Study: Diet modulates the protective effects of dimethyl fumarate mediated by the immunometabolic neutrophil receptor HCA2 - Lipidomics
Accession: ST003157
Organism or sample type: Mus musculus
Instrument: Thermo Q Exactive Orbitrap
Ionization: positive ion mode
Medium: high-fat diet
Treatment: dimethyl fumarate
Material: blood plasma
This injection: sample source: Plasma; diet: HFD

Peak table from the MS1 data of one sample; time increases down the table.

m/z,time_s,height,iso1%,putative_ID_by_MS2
760.643,642,1.4e7,-,
1162.356,642,1.2e7,140,
1546.176,645,6.1e7,96,
1592.158,645,1.6e7,100,
1570.177,649,1.5e8,106,
836.614,649,1.1e8,53,
783.638,649,1.5e7,45,C45H87N2O6P [M+H]+
684.203,649,1.4e7,-,
810.601,652,7.5e9,51,PC 38:4; C46H84NO8P [M+H]+
1620.194,652,9.5e8,102,
2430.283,652,1.8e7,219,
2429.785,652,1.8e7,225,
2024.984,652,1.2e7,194,
810.522,654,4.5e7,50,
810.538,654,3.8e7,54,
2441.776,654,1.7e7,115,
2441.278,654,1.4e7,115,
832.580,658,9.8e7,48,
1642.174,658,5.1e7,128,
2452.771,658,4.6e7,82,
2453.272,658,3.9e7,52,
820.619,658,1.8e7,54,PC O-40:6; C48H86NO7P [M+H]+
2451.768,658,1.3e7,-,
1631.183,658,1.2e7,158,
1596.191,665,2.5e8,94,
809.652,665,3.3e7,-,
1618.175,665,2.0e7,138,
2406.782,665,1.4e7,-,
2405.275,665,1.2e7,162,
634.540,668,1.9e7,53,
599.503,668,1.2e7,41,
1546.178,668,1.2e7,101,
786.602,672,8.2e9,49,PC 36:2; C44H84NO8P [M+H]+
1572.195,672,1.2e9,98,
2357.787,672,2.3e7,228,
2358.287,672,1.9e7,266,
786.504,674,1.8e7,53,
2752.086,674,1.2e7,70,
786.541,676,3.2e7,53,
2380.268,676,2.6e7,169,
2379.770,676,1.8e7,-,
1554.147,681,5.2e7,99,
1594.176,681,5.1e7,121,
1594.676,681,1.6e7,75,
818.603,681,1.3e7,55,
768.555,684,8.2e7,51,
627.535,684,2.9e7,45,
808.582,687,1.3e8,50,
876.570,692,1.8e7,47,
848.616,692,1.7e7,55,C49H86NO8P [M+H]+
832.582,692,1.4e7,51,C46H84NO8P [M+Na]+
796.621,699,8.0e7,52,
824.615,699,3.2e7,54,C47H87NO8P+
718.575,699,1.7e7,47,PC O-32:1; C40H80NO7P [M+H]+
748.586,699,1.5e7,46,C41H82NO8P [M+H]+
744.554,702,5.8e7,46,
822.637,702,5.3e7,51,PC O-40:5; C48H88NO7P [M+H]+
603.535,702,2.4e7,46,C39H72O5 [M+H-H2O]+
862.631,702,2.0e7,56,C50H88NO8P [M+H]+
836.616,706,1.5e9,53,
858.597,706,8.8e7,55,
774.601,706,6.1e7,50,
1672.223,706,5.5e7,90,
744.590,706,1.9e7,35,
1622.209,706,1.8e7,97,
1694.206,706,1.8e7,111,
1580.162,706,1.2e7,101,
812.617,709,7.6e8,51,
1648.225,709,4.2e7,94,
820.621,709,2.6e7,48,PC O-40:6; C48H86NO7P [M+H]+
1670.207,709,1.7e7,122,
834.599,713,4.9e7,53,C46H86NNaO8P+
776.560,713,2.7e7,55,C45H79NO7P+
794.607,716,5.0e7,53,C46H84NO7P [M+H]+
720.591,719,7.1e7,45,
746.607,722,1.8e8,47,
824.617,725,1.5e8,52,C47H86NO8P [M+H]+
768.589,725,2.7e7,48,
846.598,728,2.2e7,51,C47H86NNaO8P+
778.576,738,2.1e7,47,C45H81NO7P+
665.512,741,3.1e7,44,
822.637,741,1.4e7,55,
660.557,741,1.3e7,40,
800.617,747,3.0e8,50,C45H86NO8P [M+H]+
838.632,747,2.5e8,53,
796.623,747,1.4e8,51,
822.599,747,4.9e7,49,C45H86NNaO8P+
860.614,747,4.2e7,54,
752.560,747,4.0e7,50,
1482.906,747,3.4e7,81,
818.604,747,2.5e7,49,C46H86NO7P [M+Na]+
1499.932,747,1.6e7,86,
1504.887,747,1.4e7,88,
758.223,754,7.9e7,73,
848.652,760,1.4e7,51,
785.654,763,2.8e7,51,C45H90N2O6P+
1456.890,766,3.9e7,81,
1478.871,766,1.8e7,77,
1473.916,766,1.7e7,84,
762.602,769,3.1e8,48,C42H84NO8P [M+H]+
615.496,769,7.7e7,41,
784.583,769,5.3e7,46,
759.639,769,3.7e7,47,C43H87N2O6P [M+H]+
575.503,769,2.2e7,44,C37H67O4+
610.541,769,1.9e7,39,
772.622,772,7.2e7,48,C44H87NO7P+
641.512,772,6.4e7,44,
1403.106,772,1.6e7,89,
794.603,772,1.4e7,44,
810.598,774,1.7e8,50,C44H86NNaO8P+
601.519,774,4.3e7,41,
636.556,774,4.2e7,41,
1429.121,774,3.0e7,91,
754.575,774,1.9e7,49,
788.618,778,1.3e9,49,C44H86NO8P [M+H]+
1576.226,778,3.9e7,97,
850.631,778,1.7e7,58,
811.668,782,3.2e8,54,C47H92N2O6P+
833.650,782,5.9e7,54,C47H91N2O6P [M+Na]+
1598.207,782,2.2e7,83,
1621.262,782,1.5e7,98,
878.586,785,1.5e7,55,
864.648,788,1.2e7,55,C50H90NO8P [M+H]+
814.633,801,8.9e7,52,C46H88NO8P [M+H]+
785.655,801,8.2e7,50,
838.632,801,5.4e7,52,
807.636,801,2.5e7,48,C45H89N2NaO6P+
836.615,801,2.2e7,50,
822.637,801,1.4e7,56,PC O-40:5; C48H88NO7P [M+H]+
860.615,801,1.3e7,54,
610.540,805,5.8e7,40,
1198.093,805,1.5e7,77,
570.548,805,1.3e7,40,
799.671,833,3.6e7,51,C46H92N2O6P+
1470.908,836,1.4e7,82,
773.655,853,1.3e7,47,C44H90N2O6P+
802.633,856,1.3e7,50,C45H89NO8P+
832.241,861,2.7e7,80,
866.663,861,1.2e7,55,
548.504,870,3.2e8,39,
475.414,870,6.7e7,34,
553.458,870,4.8e7,38,
419.351,870,3.0e7,29,
799.669,874,3.7e7,49,SM 41:2;O2; C46H91N2O6P [M+H]+
617.511,876,3.7e7,42,
806.605,880,1.2e7,51,
643.527,883,5.5e7,42,
603.534,883,1.3e7,43,C39H72O5 [M+H-H2O]+
774.636,883,1.2e7,52,PC O-36:1; C44H88NO7P [M+H]+
850.667,883,1.2e7,54,PC O-42:5; C50H92NO7P [M+H]+
824.650,889,5.6e7,54,
780.589,889,1.8e7,50,C45H83NO7P+
903.652,889,1.3e7,56,
813.684,893,1.0e9,53,SM 42:2;O2; C47H93N2O6P [M+H]+
835.664,893,1.8e8,52,C47H93N2NaO6P+
1648.340,893,4.8e7,108,
1626.360,893,2.3e7,104,
1484.918,897,3.5e7,80,
1501.944,897,1.6e7,86,
1506.899,897,1.1e7,76,
772.273,900,1.2e7,79,
816.647,904,2.2e7,50,PC 38:1; C46H90NO8P [M+H]+
809.650,906,9.2e7,49,
790.632,906,6.5e7,49,PC 36:0; C44H88NO8P [M+H]+
812.613,906,1.2e7,54,C44H88NNaO8P+
787.669,909,3.2e8,50,
800.652,909,2.3e7,49,
782.607,909,2.0e7,48,
832.663,916,2.2e7,54,
806.649,930,2.3e7,49,
813.686,933,8.9e7,52,C47H94N2O6P+
835.667,933,2.3e7,54,C47H93N2NaO6P+
647.460,939,2.5e7,45,
801.685,962,1.4e8,52,
823.666,962,3.7e7,51,
670.611,994,2.1e7,47,
644.594,1003,1.6e7,40,
815.699,1008,3.7e8,52,C47H96N2O6P+
837.680,1008,1.0e8,56,
905.668,1008,1.2e7,55,
834.678,1017,2.2e7,55,
658.612,1044,1.3e7,46,
672.626,1079,4.1e7,46,
632.633,1079,2.4e7,47,
650.644,1079,1.1e7,47,
817.609,1105,4.8e7,60,
812.654,1105,2.8e7,61,
795.628,1105,2.3e7,61,
890.724,1117,1.2e7,62,
947.708,1134,1.8e7,69,
790.690,1134,1.3e7,55,TG 46:3; C49H88O6 [M+NH4]+
942.753,1135,2.7e7,67,TG 58:11; C61H96O6 [M+NH4]+
866.722,1135,1.4e7,61,TG 52:7; C55H92O6 [M+NH4]+
816.706,1140,1.5e8,57,
821.661,1140,8.6e7,58,
892.737,1140,2.5e7,63,
897.692,1140,1.3e7,62,
918.754,1152,2.4e8,66,
923.708,1152,1.0e8,65,
968.769,1152,8.7e7,68,TG 60:12; C63H98O6 [M+NH4]+
973.724,1152,3.3e7,72,C63H98O6 [M+Na]+
873.693,1157,2.5e7,61,
944.769,1168,1.8e9,67,
949.722,1168,2.6e8,70,
1876.455,1168,3.7e7,133,
623.502,1168,3.5e7,47,
994.782,1168,3.2e7,77,
1871.501,1168,1.9e7,126,
965.695,1168,1.9e7,74,
986.789,1168,1.2e7,55,
928.746,1168,1.2e7,42,
868.737,1173,7.9e7,60,
894.753,1175,2.5e8,63,
899.708,1175,8.4e7,67,
842.722,1175,2.0e7,58,TG 50:5; C53H92O6 [M+NH4]+
920.769,1180,1.7e9,66,
818.721,1180,2.8e8,57,
925.723,1180,2.0e8,63,
823.676,1180,4.4e7,54,
1828.456,1180,2.4e7,127,
519.439,1180,1.9e7,31,
904.746,1180,1.7e7,35,
521.456,1180,1.4e7,33,
1879.474,1180,1.4e7,63,
941.696,1180,1.4e7,68,
1823.502,1180,1.4e7,133,
1726.409,1180,1.3e7,144,
970.783,1182,5.2e8,69,TG 60:11; C63H100O6 [M+NH4]+
792.706,1182,9.0e7,52,
975.738,1182,5.9e7,69,C63H100NaO6+
797.661,1182,1.8e7,57,
1752.424,1185,1.2e7,112,
844.737,1188,2.8e8,60,TG 50:4; C53H94O6 [M+NH4]+
875.708,1188,8.7e7,65,
849.692,1188,5.3e7,58,
573.486,1188,2.8e7,44,
547.471,1188,1.8e7,38,
1778.438,1188,1.4e7,129,
870.753,1190,5.4e8,62,TG 52:5; C55H96O6 [M+NH4]+
1728.422,1190,1.5e7,113,
853.727,1190,1.2e7,56,
599.502,1193,2.2e8,38,
1775.503,1193,7.0e7,116,
1754.441,1193,1.9e7,113,
1749.486,1193,1.5e7,113,
896.769,1196,3.3e9,63,
901.723,1196,2.7e8,64,
879.743,1196,7.8e7,64,
1780.457,1196,7.2e7,130,
996.799,1196,3.9e7,78,
917.696,1196,1.4e7,63,
938.792,1196,1.2e7,49,
897.865,1196,1.2e7,-,
1830.472,1199,2.5e7,131,
1825.517,1199,1.6e7,141,
946.784,1202,1.1e9,67,
951.738,1202,1.1e8,68,
625.518,1202,2.1e7,51,
597.487,1202,1.2e7,44,
1804.454,1202,1.2e7,125,
998.815,1207,7.6e7,74,
858.754,1207,5.9e7,63,TG 51:4; C54H96O6 [M+NH4]+
884.770,1207,3.9e7,63,
863.709,1207,1.3e7,55,C54H96O6 [M+Na]+
1003.770,1207,1.3e7,71,
922.785,1212,2.3e9,65,
972.800,1212,2.7e8,72,C63H106NO6+
927.739,1212,1.7e8,64,
1801.519,1212,4.2e7,130,
1806.473,1212,3.7e7,143,
623.502,1212,3.7e7,42,
905.759,1212,3.3e7,59,
1827.534,1212,2.6e7,130,
1832.488,1212,2.6e7,138,
926.796,1212,2.2e7,-,
880.746,1212,2.1e7,-,
1775.506,1212,1.9e7,129,
977.755,1212,1.9e7,63,
794.722,1215,5.1e7,58,
1782.467,1215,1.8e7,95,
521.456,1215,1.3e7,39,
846.754,1218,8.9e8,58,TG 50:3; C53H96O6 [M+NH4]+
820.738,1218,1.9e8,55,TG 48:2; C51H94O6 [M+NH4]+
851.709,1218,8.7e7,57,C53H96O6 [M+Na]+
549.487,1218,3.6e7,34,C35H65O4+
1757.461,1218,3.0e7,-,
547.471,1218,2.4e7,45,
825.693,1218,2.1e7,54,
1706.442,1218,2.0e7,101,
1751.503,1218,1.7e7,115,
1680.425,1218,1.5e7,-,
1024.830,1218,1.3e7,74,
1675.472,1218,1.2e7,114,
573.487,1220,5.2e7,42,
1701.488,1220,2.0e7,108,
898.785,1223,4.2e9,64,
948.800,1223,3.3e8,69,
599.503,1223,2.7e8,37,
601.518,1223,2.4e8,40,
903.739,1223,1.9e8,61,C57H100O6 [M+Na]+
1727.505,1223,9.4e7,109,
1779.535,1223,8.1e7,115,
881.758,1223,7.0e7,67,
1784.488,1223,4.7e7,109,
1804.537,1223,2.1e7,-,
872.770,1226,3.9e9,61,
575.503,1226,2.5e8,41,C37H67O4+
877.725,1226,1.6e8,63,
1753.520,1226,1.5e8,124,
855.744,1226,9.3e7,53,C55H98O6 [M+H]+
1758.474,1226,7.1e7,121,
1732.458,1226,4.5e7,118,
974.813,1228,8.8e7,68,C63H108NO6+
910.784,1228,1.8e7,62,C58H100O6 [M+NH4]+
860.770,1234,1.1e8,55,TG 51:3; C54H98O6 [M+NH4]+
1000.831,1234,4.8e7,72,TG 62:10; C65H106O6 [M+NH4]+
865.725,1234,1.5e7,55,
924.800,1236,1.3e9,66,
950.815,1236,3.4e8,63,
929.755,1236,1.2e8,66,
886.786,1236,9.4e7,63,TG 53:4; C56H100O6 [M+NH4]+
955.770,1236,3.5e7,64,
1810.504,1236,3.0e7,126,
1805.548,1236,2.5e7,137,
1836.518,1236,1.9e7,125,
1831.566,1236,1.8e7,116,
928.813,1236,1.3e7,-,
834.753,1239,1.1e8,61,
976.831,1239,9.6e7,66,TG 60:8; C63H106O6 [M+NH4]+
625.518,1239,2.6e7,44,
912.799,1239,2.1e7,62,TG 55:5; C58H102O6 [M+NH4]+
1741.518,1239,2.0e7,116,
829.798,1242,1.5e9,55,
570.547,1242,2.5e8,-,
822.755,1242,9.6e7,56,TG 48:1; C51H96O6 [M+NH4]+
828.792,1242,9.2e7,-,
523.472,1242,7.7e7,-,C33H64O5 [M+H-H2O]+
549.487,1242,3.8e7,37,C35H65O4+
1712.566,1242,2.8e7,129,
1660.535,1242,2.5e7,99,
572.553,1242,2.4e7,-,
1717.515,1242,2.3e7,85,
569.540,1242,2.1e7,-,
1756.542,1242,1.2e7,-,
1686.552,1245,4.3e7,129,
1782.555,1245,2.1e7,-,
1691.503,1245,1.8e7,103,
1808.570,1245,1.5e7,98,
874.786,1247,4.5e9,61,
900.801,1247,3.3e9,64,
848.770,1247,6.8e8,59,TG 50:2; C53H98O6 [M+NH4]+
601.519,1247,4.4e8,41,
575.503,1247,2.6e8,39,C37H67O4+
577.519,1247,1.9e8,43,
879.740,1247,1.8e8,59,C55H100O6 [M+Na]+
1731.538,1247,1.7e8,116,
1757.552,1247,1.7e8,125,
1736.489,1247,6.9e7,122,
1783.566,1247,6.6e7,115,
1705.521,1247,5.2e7,121,
857.759,1247,3.7e7,56,
551.503,1247,3.4e7,38,
1710.474,1247,2.1e7,125,
905.755,1250,1.3e8,64,
1762.504,1250,6.7e7,-,
1764.514,1250,5.6e7,38,
883.775,1250,3.2e7,60,
853.725,1250,3.0e7,63,C53H98O6 [M+Na]+
1788.520,1250,2.8e7,124,
599.503,1252,2.9e7,52,
926.815,1258,4.9e8,66,TG 56:5; C59H104O6 [M+NH4]+
952.831,1258,2.3e8,67,TG 58:6; C61H106O6 [M+NH4]+
888.801,1258,1.4e8,63,TG 53:3; C56H102O6 [M+NH4]+
862.786,1258,8.2e7,60,TG 51:2; C54H100O6 [M+NH4]+
978.847,1258,6.7e7,68,
931.771,1258,6.4e7,66,C59H104O6 [M+Na]+
957.787,1258,3.0e7,70,
893.757,1258,2.1e7,60,
836.771,1258,2.1e7,60,TG 49:1; C52H98O6 [M+NH4]+
867.741,1258,1.2e7,-,
714.619,1261,1.0e9,55,
719.573,1261,1.9e8,53,
1411.203,1261,1.6e8,107,
914.816,1261,6.2e7,65,C58H108NO6+
697.592,1261,2.7e7,48,
1574.389,1263,4.4e7,58,
1578.341,1263,2.2e7,114,
1599.400,1263,1.1e7,-,
876.802,1266,2.8e9,62,TG 52:2; C55H102O6 [M+NH4]+
902.817,1266,2.0e9,64,TG 54:3; C57H104O6 [M+NH4]+
850.786,1266,5.5e8,57,
577.519,1266,3.2e8,41,
603.534,1266,2.9e8,44,
881.756,1266,1.7e8,62,
1735.568,1266,5.6e7,-,
1740.522,1266,4.8e7,-,
551.503,1266,4.8e7,37,
1761.584,1266,4.6e7,119,
1766.538,1266,4.2e7,128,
855.742,1266,3.7e7,56,
